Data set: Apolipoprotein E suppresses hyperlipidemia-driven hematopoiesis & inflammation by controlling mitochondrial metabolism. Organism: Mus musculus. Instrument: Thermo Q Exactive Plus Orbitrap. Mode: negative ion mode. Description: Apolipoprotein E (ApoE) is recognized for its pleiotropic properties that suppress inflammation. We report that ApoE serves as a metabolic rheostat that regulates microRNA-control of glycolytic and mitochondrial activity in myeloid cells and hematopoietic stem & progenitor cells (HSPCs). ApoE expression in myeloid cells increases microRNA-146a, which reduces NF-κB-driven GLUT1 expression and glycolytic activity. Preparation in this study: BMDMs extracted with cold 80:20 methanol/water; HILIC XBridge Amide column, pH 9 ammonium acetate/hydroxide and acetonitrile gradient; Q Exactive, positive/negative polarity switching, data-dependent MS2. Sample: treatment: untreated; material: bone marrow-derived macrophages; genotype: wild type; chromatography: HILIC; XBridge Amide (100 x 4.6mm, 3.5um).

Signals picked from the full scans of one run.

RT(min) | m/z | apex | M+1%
5.38 | 188.0568 | 6.6e4 | -
5.38 | 160.9078 | 6.2e4 | -
5.38 | 375.2034 | 5.9e4 | -
5.40 | 191.0717 | 1.5e5 | -
5.40 | 289.1660 | 9.7e4 | -
5.40 | 62.0214 | 9.7e4 | -
5.40 | 269.9807 | 8.2e4 | -
5.40 | 309.1382 | 7.6e4 | -
5.40 | 268.0943 | 6.6e4 | -
5.43 | 245.1760 | 2.6e5 | -
5.43 | 166.0512 | 1.7e5 | -
5.43 | 225.1135 | 1.6e5 | -
5.43 | 186.0775 | 1.1e5 | -
5.43 | 141.0113 | 1.0e5 | -
5.43 | 283.1192 | 9.7e4 | -
5.43 | 191.1080 | 9.6e4 | -
5.43 | 125.0358 | 7.6e4 | -
5.43 | 883.5424 | 7.6e4 | -
5.43 | 154.8495 | 6.0e4 | -
5.46 | 252.8844 | 2.7e5 | -
5.46 | 108.9020 | 9.7e4 | -
5.49 | 176.9050 | 1.2e5 | -
5.49 | 266.9876 | 8.9e4 | -
5.49 | 253.0756 | 8.5e4 | -
5.52 | 215.0151 | 4.9e5 | -
5.52 | 207.1028 | 1.2e5 | -
5.52 | 188.0649 | 9.5e4 | -
5.52 | 268.9856 | 8.3e4 | -
5.52 | 159.9394 | 6.1e4 | -
5.52 | 226.7612 | 5.6e4 | -
5.55 | 268.7397 | 1.3e5 | -
5.55 | 121.0249 | 1.2e5 | -
5.55 | 142.0875 | 1.1e5 | -
5.55 | 145.0444 | 1.1e5 | -
5.55 | 113.0974 | 6.5e4 | -
5.55 | 219.0666 | 5.7e4 | -
5.55 | 195.1029 | 5.6e4 | -
5.55 | 287.1867 | 5.5e4 | -
5.57 | 156.9979 | 2.4e5 | -
5.57 | 169.0985 | 1.2e5 | -
5.57 | 554.3479 | 1.0e5 | -
5.57 | 264.7427 | 5.6e4 | -
5.60 | 199.0979 | 1.2e6 | -
5.60 | 222.7651 | 2.8e5 | -
5.60 | 176.8176 | 2.1e5 | -
5.60 | 180.8133 | 1.5e5 | -
5.60 | 228.1606 | 1.3e5 | -
5.60 | 173.1259 | 1.0e5 | -
5.60 | 110.8991 | 7.4e4 | -
5.63 | 187.0615 | 9.0e5 | -
5.63 | 178.8156 | 3.2e5 | -
5.63 | 500.2789 | 3.1e5 | -
5.63 | 254.8823 | 3.0e5 | -
5.63 | 306.9940 | 2.1e5 | -
5.63 | 307.1125 | 2.0e5 | -
5.63 | 132.9546 | 1.5e5 | -
5.63 | 266.7409 | 1.4e5 | -
5.63 | 137.0279 | 9.9e4 | -
5.63 | 363.0681 | 9.6e4 | -
5.63 | 217.0177 | 8.8e4 | -
5.63 | 136.8632 | 5.8e4 | -
5.63 | 132.0491 | 5.5e4 | -
5.66 | 126.9052 | 2.6e5 | -
5.66 | 121.0343 | 1.5e5 | -
5.66 | 327.0913 | 1.2e5 | -
5.66 | 120.7540 | 1.0e5 | -
5.66 | 119.0393 | 8.7e4 | -
5.66 | 120.9938 | 5.8e4 | -
5.66 | 309.0169 | 5.7e4 | -
5.69 | 130.9575 | 3.3e5 | -
5.69 | 286.9782 | 1.5e5 | -
5.69 | 119.0307 | 9.1e4 | -
5.69 | 91.0556 | 6.4e4 | -
5.69 | 106.0411 | 6.3e4 | -
5.69 | 283.0856 | 5.5e4 | -
5.71 | 177.0560 | 7.7e5 | 11
5.71 | 259.1916 | 1.8e5 | -
5.71 | 284.9803 | 1.7e5 | -
5.71 | 308.9918 | 1.6e5 | -
5.71 | 77.0399 | 1.5e5 | -
5.71 | 140.0720 | 1.1e5 | -
5.71 | 216.9540 | 1.1e5 | -
5.71 | 193.0703 | 6.8e4 | -
5.74 | 133.0661 | 6.7e5 | 9
5.74 | 231.1240 | 6.4e5 | 11
5.74 | 322.9549 | 5.9e5 | -
5.74 | 320.9572 | 3.9e5 | -
5.74 | 203.0329 | 3.1e5 | -
5.74 | 163.0403 | 2.7e5 | -
5.74 | 165.0784 | 2.3e5 | -
5.74 | 121.0252 | 1.5e5 | -
5.74 | 324.9521 | 1.5e5 | -
5.74 | 263.0444 | 1.3e5 | -
5.74 | 218.9519 | 1.2e5 | -
5.74 | 121.3060 | 1.1e5 | -
5.74 | 236.9531 | 8.1e4 | -
5.74 | 119.3048 | 6.2e4 | -
5.74 | 167.0385 | 5.9e4 | -
5.74 | 121.0771 | 5.3e4 | -
5.77 | 167.8518 | 2.9e5 | -
5.77 | 121.0142 | 7.7e4 | -
5.77 | 277.0315 | 6.2e4 | -
5.80 | 194.0131 | 2.0e5 | -
5.80 | 145.4133 | 1.5e5 | -
5.80 | 145.0036 | 8.1e4 | -
5.80 | 335.2081 | 7.2e4 | -
5.80 | 124.0018 | 6.1e4 | -
5.80 | 227.0543 | 5.5e4 | -
5.83 | 277.1296 | 4.0e5 | -
5.83 | 349.1875 | 1.7e5 | -
5.83 | 228.0964 | 1.3e5 | -
5.83 | 180.0158 | 1.0e5 | -
5.83 | 139.0767 | 9.7e4 | -
5.83 | 153.0229 | 9.5e4 | -
5.83 | 269.1067 | 9.3e4 | -
5.83 | 123.0122 | 8.7e4 | -
5.83 | 216.1324 | 6.8e4 | -
5.83 | 348.0862 | 6.7e4 | -
5.86 | 231.1604 | 6.4e5 | 14
5.86 | 271.0954 | 1.9e5 | -
5.86 | 125.0974 | 1.7e5 | -
5.91 | 169.0873 | 1.3e6 | 10
5.91 | 85.0300 | 4.3e5 | -
5.91 | 169.8499 | 4.0e5 | -
5.91 | 165.0559 | 2.6e5 | -
5.91 | 180.0881 | 9.1e4 | -
5.91 | 145.0587 | 9.0e4 | -
5.91 | 295.1224 | 9.0e4 | -
5.91 | 214.1452 | 8.8e4 | -
5.91 | 175.1226 | 8.5e4 | -
5.91 | 173.5917 | 6.9e4 | -
5.94 | 227.0928 | 9.8e5 | -
5.94 | 141.0923 | 2.5e5 | -
5.94 | 144.6888 | 1.6e5 | -
5.94 | 128.0104 | 1.5e5 | -
5.94 | 128.0719 | 1.4e5 | -
5.94 | 387.0891 | 1.1e5 | -
5.94 | 136.8777 | 8.8e4 | -
5.94 | 181.0873 | 8.2e4 | -
5.94 | 209.0951 | 7.1e4 | -
5.94 | 267.1371 | 6.8e4 | -
5.97 | 217.1448 | 5.4e5 | -
5.97 | 303.1453 | 2.8e5 | -
5.97 | 145.0448 | 2.5e5 | -
5.97 | 116.9346 | 1.4e5 | -
5.97 | 145.2329 | 1.2e5 | -
5.97 | 141.0116 | 1.2e5 | -
5.97 | 171.8480 | 1.1e5 | -
5.97 | 209.0822 | 9.3e4 | -
5.97 | 144.8681 | 8.9e4 | -
5.97 | 247.0745 | 8.8e4 | -
5.97 | 377.2188 | 8.5e4 | -
5.97 | 278.1330 | 7.4e4 | -
5.97 | 102.0561 | 7.3e4 | -
5.97 | 145.1131 | 7.2e4 | -
5.97 | 285.0981 | 6.9e4 | -
5.97 | 118.7663 | 5.4e4 | -
6.00 | 261.1346 | 8.4e5 | -
6.00 | 277.1660 | 2.7e5 | -
6.00 | 145.0568 | 2.5e5 | -
6.00 | 171.0304 | 2.1e5 | -
6.00 | 145.0556 | 2.0e5 | -
6.00 | 155.0828 | 1.6e5 | -
6.00 | 144.6907 | 1.2e5 | -
6.00 | 145.4150 | 1.2e5 | -
6.00 | 318.9861 | 1.2e5 | -
6.00 | 375.2033 | 1.0e5 | -
6.00 | 99.0815 | 1.0e5 | -
6.00 | 279.1009 | 8.1e4 | -
6.00 | 225.0753 | 7.8e4 | -
6.00 | 137.0013 | 7.0e4 | -
6.00 | 444.0528 | 7.0e4 | -
6.00 | 346.0158 | 6.5e4 | -
6.03 | 134.0542 | 1.5e5 | -
6.03 | 138.8756 | 1.0e5 | -
6.03 | 127.0596 | 8.4e4 | -
6.03 | 211.8273 | 8.2e4 | -
6.03 | 145.0980 | 8.0e4 | -
6.03 | 144.9887 | 6.9e4 | -
6.06 | 393.2138 | 3.8e5 | 21
6.06 | 125.0610 | 3.5e5 | -
6.06 | 296.9294 | 2.5e5 | -
6.06 | 294.9315 | 2.1e5 | -
6.06 | 140.9867 | 1.9e5 | -
6.06 | 281.9986 | 1.3e5 | -
6.06 | 320.9839 | 1.2e5 | -
6.06 | 183.1393 | 1.1e5 | -
6.06 | 307.0192 | 8.2e4 | -
6.06 | 344.0179 | 7.6e4 | -
6.06 | 171.9866 | 7.2e4 | -
6.06 | 215.8250 | 6.7e4 | -
6.06 | 267.1646 | 6.6e4 | -
6.06 | 309.0168 | 5.6e4 | -
6.09 | 357.1562 | 5.9e5 | 19
6.09 | 289.1295 | 2.8e5 | -
6.09 | 275.1138 | 2.1e5 | -
6.09 | 317.1612 | 1.3e5 | -
6.09 | 391.1981 | 9.7e4 | -
6.09 | 407.2294 | 7.8e4 | -
6.09 | 321.0461 | 7.3e4 | -
6.09 | 154.0149 | 6.6e4 | -
6.09 | 83.0507 | 6.4e4 | -
6.09 | 371.1056 | 6.1e4 | -
6.09 | 152.9866 | 5.3e4 | -
6.11 | 193.0873 | 1.1e6 | 13
6.11 | 361.1875 | 9.7e4 | -
6.11 | 232.9794 | 9.4e4 | -
6.11 | 283.9966 | 9.4e4 | -
6.11 | 247.1552 | 9.3e4 | -
6.11 | 213.8260 | 8.0e4 | -
6.11 | 159.0858 | 6.0e4 | -
6.14 | 126.0562 | 1.3e6 | -
6.14 | 161.0822 | 1.2e6 | 7
6.14 | 203.0564 | 6.6e5 | 9
6.14 | 231.0876 | 5.3e5 | -
6.14 | 292.0233 | 4.8e5 | -
6.14 | 259.1190 | 3.3e5 | -
6.14 | 114.9364 | 3.1e5 | -
6.14 | 205.0720 | 2.3e5 | -
6.14 | 319.1768 | 2.2e5 | -
6.14 | 172.0982 | 1.9e5 | -
6.14 | 261.0982 | 1.5e5 | -
6.14 | 114.0198 | 1.3e5 | -
6.14 | 140.6708 | 8.8e4 | -
6.17 | 175.0978 | 7.1e5 | 12
6.17 | 127.0767 | 5.8e5 | -
6.17 | 151.0614 | 3.5e5 | -
6.17 | 186.0855 | 3.1e5 | -
6.17 | 101.0244 | 3.1e5 | -
6.17 | 245.1033 | 2.7e5 | -
6.17 | 112.9858 | 2.5e5 | -
6.17 | 275.1502 | 1.9e5 | -
6.17 | 148.0617 | 1.1e5 | -
6.17 | 221.0669 | 1.0e5 | -
6.17 | 141.1917 | 9.7e4 | -
6.17 | 263.1138 | 8.6e4 | -
6.17 | 184.9860 | 7.4e4 | -
6.17 | 141.3661 | 7.2e4 | -
6.17 | 201.0408 | 7.0e4 | -
6.17 | 123.0453 | 6.7e4 | -
6.20 | 219.1240 | 1.0e6 | 14
6.20 | 217.1084 | 9.7e5 | 11
6.20 | 203.1292 | 9.3e5 | 11
6.20 | 201.0772 | 8.4e5 | 11
6.20 | 177.0771 | 4.4e5 | -
6.20 | 157.9945 | 4.1e5 | -
6.20 | 191.0928 | 3.0e5 | -
6.20 | 155.0716 | 2.4e5 | -
6.20 | 229.0720 | 2.3e5 | -
6.20 | 169.0121 | 2.3e5 | -
6.20 | 242.1168 | 2.1e5 | -
6.20 | 141.0559 | 2.0e5 | -
6.20 | 524.2999 | 2.0e5 | -
6.20 | 112.0406 | 2.0e5 | -
6.20 | 300.0679 | 1.4e5 | -
6.20 | 398.1053 | 1.4e5 | -
6.20 | 177.0230 | 1.2e5 | -
6.20 | 225.0439 | 1.2e5 | -
6.20 | 215.0565 | 1.2e5 | -
6.20 | 249.0982 | 1.1e5 | -
6.20 | 262.1379 | 1.1e5 | -
6.20 | 144.9677 | 8.8e4 | -
6.20 | 140.8423 | 8.2e4 | -
6.20 | 190.0805 | 6.9e4 | -
6.20 | 260.9740 | 6.9e4 | -
6.20 | 305.1246 | 6.8e4 | -
6.20 | 289.1661 | 6.6e4 | -
6.20 | 211.0592 | 6.5e4 | -
6.20 | 197.0224 | 6.2e4 | -
6.23 | 119.0172 | 9.6e5 | -
6.23 | 335.1718 | 4.2e5 | -
6.23 | 243.0277 | 2.7e5 | -
6.23 | 252.9790 | 2.1e5 | -
6.23 | 329.0471 | 1.8e5 | -
6.23 | 351.2031 | 1.8e5 | -
6.23 | 141.0229 | 1.6e5 | -
6.23 | 143.0214 | 1.6e5 | -
6.23 | 127.0015 | 1.5e5 | -
6.23 | 202.1089 | 1.5e5 | -
6.23 | 294.0204 | 1.5e5 | -
6.23 | 333.1924 | 1.4e5 | -
6.23 | 363.1123 | 1.3e5 | -
6.23 | 235.1190 | 1.2e5 | -
6.23 | 235.9739 | 1.2e5 | -
6.23 | 236.9715 | 1.1e5 | -
6.23 | 233.0669 | 1.1e5 | -
6.23 | 191.0565 | 1.1e5 | -
6.23 | 124.9995 | 1.1e5 | -
6.23 | 342.0788 | 9.5e4 | -
6.23 | 347.1718 | 9.0e4 | -
6.23 | 297.1016 | 8.6e4 | -
6.23 | 293.0273 | 7.9e4 | -
6.23 | 261.1710 | 7.8e4 | -
6.23 | 122.9856 | 7.4e4 | -
6.23 | 331.0441 | 7.3e4 | -
6.23 | 241.0848 | 6.9e4 | -
6.23 | 219.0513 | 6.9e4 | -
6.23 | 283.0288 | 6.8e4 | -
6.23 | 343.2133 | 6.7e4 | -
6.23 | 319.1404 | 6.4e4 | -
6.23 | 291.1087 | 5.3e4 | -
6.26 | 88.0407 | 1.2e6 | -
6.26 | 172.9582 | 3.5e5 | -
6.26 | 295.0860 | 2.7e5 | -
6.26 | 185.0459 | 2.1e5 | -
6.26 | 99.0452 | 1.6e5 | -
6.26 | 173.0404 | 1.4e5 | -
6.26 | 154.0513 | 1.0e5 | -
6.26 | 303.2334 | 9.6e4 | -
6.26 | 277.0963 | 9.1e4 | -
6.26 | 313.0519 | 9.0e4 | -
6.26 | 119.0396 | 8.4e4 | -
6.26 | 174.0856 | 7.9e4 | -
6.26 | 240.0461 | 7.8e4 | -
6.26 | 202.0725 | 7.3e4 | -
6.26 | 164.0719 | 5.8e4 | -
6.29 | 131.0352 | 1.1e6 | 5
6.29 | 201.0258 | 8.9e5 | -
6.29 | 189.0771 | 7.6e5 | -
6.29 | 143.0352 | 7.4e5 | -
6.29 | 217.0720 | 6.8e5 | 11
6.29 | 175.0614 | 6.5e5 | -
6.29 | 134.0474 | 5.9e5 | -
6.29 | 250.9818 | 4.9e5 | -
6.29 | 113.0610 | 4.4e5 | -
6.29 | 87.0455 | 4.2e5 | -
6.29 | 171.0433 | 4.0e5 | -
6.29 | 293.1608 | 3.6e5 | -
6.29 | 189.0408 | 3.4e5 | -
6.29 | 233.1033 | 3.3e5 | -
6.29 | 223.0203 | 3.2e5 | -
6.29 | 219.0877 | 3.1e5 | -
6.29 | 275.0362 | 3.0e5 | -
6.29 | 98.0247 | 2.8e5 | -
6.29 | 169.0510 | 2.7e5 | -
6.29 | 247.1190 | 2.0e5 | -
6.29 | 233.1397 | 1.9e5 | -
6.29 | 158.0461 | 1.8e5 | -
6.29 | 263.1502 | 1.8e5 | -
6.29 | 238.9942 | 1.7e5 | -
6.29 | 188.0568 | 1.4e5 | -
6.29 | 293.0701 | 1.3e5 | -
6.29 | 399.0892 | 1.3e5 | -
6.29 | 113.0246 | 1.3e5 | -
6.29 | 184.0385 | 1.3e5 | -
6.29 | 190.9706 | 1.2e5 | -
6.29 | 333.1561 | 1.2e5 | -
6.29 | 277.0332 | 1.1e5 | -
6.29 | 271.1917 | 1.1e5 | -
6.29 | 141.3648 | 9.8e4 | -
6.29 | 271.0413 | 9.8e4 | -
6.29 | 196.9946 | 9.7e4 | -
6.29 | 299.0065 | 9.4e4 | -
6.29 | 253.0388 | 8.4e4 | -
6.29 | 229.0892 | 8.0e4 | -
6.29 | 307.1403 | 7.9e4 | -
6.29 | 283.1193 | 7.3e4 | -
6.29 | 225.0651 | 6.9e4 | -
6.29 | 249.1345 | 6.7e4 | -
6.29 | 170.0462 | 6.1e4 | -
6.29 | 127.0039 | 5.8e4 | -
6.31 | 123.9022 | 9.5e5 | -
6.31 | 142.0205 | 8.3e5 | -
6.31 | 208.9349 | 8.1e5 | -
6.31 | 277.0075 | 7.5e5 | -
6.31 | 195.0877 | 7.2e5 | -
6.31 | 241.0308 | 6.7e5 | -
6.31 | 158.9892 | 6.5e5 | -
6.31 | 279.0045 | 5.3e5 | -
6.31 | 173.0045 | 5.0e5 | -
6.31 | 205.1084 | 4.0e5 | -
6.31 | 127.0403 | 3.6e5 | -
6.31 | 210.9319 | 3.1e5 | -
6.31 | 83.0255 | 2.9e5 | -
6.31 | 183.0666 | 2.5e5 | -
6.31 | 238.0491 | 2.4e5 | -
6.31 | 234.9761 | 2.3e5 | -
6.31 | 175.0015 | 2.1e5 | -
6.31 | 240.0284 | 2.1e5 | -
6.31 | 217.0117 | 2.0e5 | -
6.31 | 145.0146 | 1.8e5 | -
6.31 | 160.9117 | 1.8e5 | -
6.31 | 158.9121 | 1.7e5 | -
6.31 | 286.9123 | 1.5e5 | -
6.31 | 203.0234 | 1.5e5 | -
6.31 | 141.0118 | 1.5e5 | -
6.31 | 247.0826 | 1.3e5 | -
6.31 | 141.0218 | 1.3e5 | -
6.31 | 232.9250 | 1.2e5 | -
6.31 | 281.0018 | 1.1e5 | -
6.31 | 259.0827 | 1.0e5 | -
6.31 | 375.1668 | 1.0e5 | -
6.31 | 273.0569 | 9.7e4 | -
6.31 | 192.9676 | 9.0e4 | -
6.31 | 287.1140 | 8.4e4 | -
6.31 | 254.9684 | 8.2e4 | -
6.31 | 197.0490 | 8.2e4 | -
6.31 | 177.0408 | 8.0e4 | -
6.31 | 245.0672 | 7.9e4 | -
6.31 | 204.0518 | 7.6e4 | -
